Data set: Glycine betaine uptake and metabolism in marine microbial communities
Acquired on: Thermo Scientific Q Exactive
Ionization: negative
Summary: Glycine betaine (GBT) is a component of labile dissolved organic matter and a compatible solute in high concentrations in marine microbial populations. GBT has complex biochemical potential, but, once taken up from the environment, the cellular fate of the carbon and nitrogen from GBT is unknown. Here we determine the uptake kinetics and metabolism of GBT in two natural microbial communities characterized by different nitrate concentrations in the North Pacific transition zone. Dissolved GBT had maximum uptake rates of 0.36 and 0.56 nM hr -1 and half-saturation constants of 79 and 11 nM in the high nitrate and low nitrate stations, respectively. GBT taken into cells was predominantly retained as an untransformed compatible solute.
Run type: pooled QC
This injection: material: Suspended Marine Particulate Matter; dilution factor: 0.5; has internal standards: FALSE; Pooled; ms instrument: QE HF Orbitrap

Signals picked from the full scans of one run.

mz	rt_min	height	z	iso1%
228.0696	0.06	3.9e5	-	-
215.0737	0.06	3.0e5	-	-
211.2822	0.06	5.5e4	-	-
72.9918	0.08	8.0e5	-	-
96.0079	0.08	6.2e5	-	-
140.0455	0.08	6.1e5	-	-
74.0235	0.08	6.0e5	-	-
72.0078	0.08	5.9e5	-	-
138.0298	0.08	5.7e5	-	-
84.0191	0.08	5.3e5	-	-
114.0185	0.08	5.2e5	-	-
115.0025	0.08	5.1e5	-	-
96.9686	0.08	5.0e5	-	-
143.0352	0.08	4.1e5	-	-
100.0028	0.08	3.6e5	-	-
71.0126	0.08	3.4e5	-	-
154.0613	0.08	3.1e5	-	-
112.0392	0.08	3.0e5	-	-
141.0190	0.08	2.4e5	-	-
99.0075	0.08	1.8e5	-	-
129.0181	0.08	9.4e4	-	-
112.9980	0.11	5.7e5	-	-
87.0075	0.11	4.7e5	-	-
87.0187	0.11	4.1e5	-	-
103.0137	0.11	9.7e4	-	-
146.0713	0.15	8.6e5	-	-
161.0823	0.15	5.9e5	-	-
162.0776	0.15	5.6e5	-	-
200.0935	0.15	5.3e5	-	-
119.0603	0.15	5.2e5	-	-
225.0890	0.15	5.2e5	-	-
135.0665	0.15	4.8e5	-	-
174.0777	0.15	4.8e5	-	-
149.0458	0.15	4.8e5	-	-
185.0824	0.15	4.3e5	-	-
123.0664	0.15	4.1e5	-	-
183.0667	0.15	3.9e5	-	-
199.0732	0.15	3.9e5	-	-
100.0391	0.15	3.7e5	-	-
116.9333	0.15	3.2e5	-	-
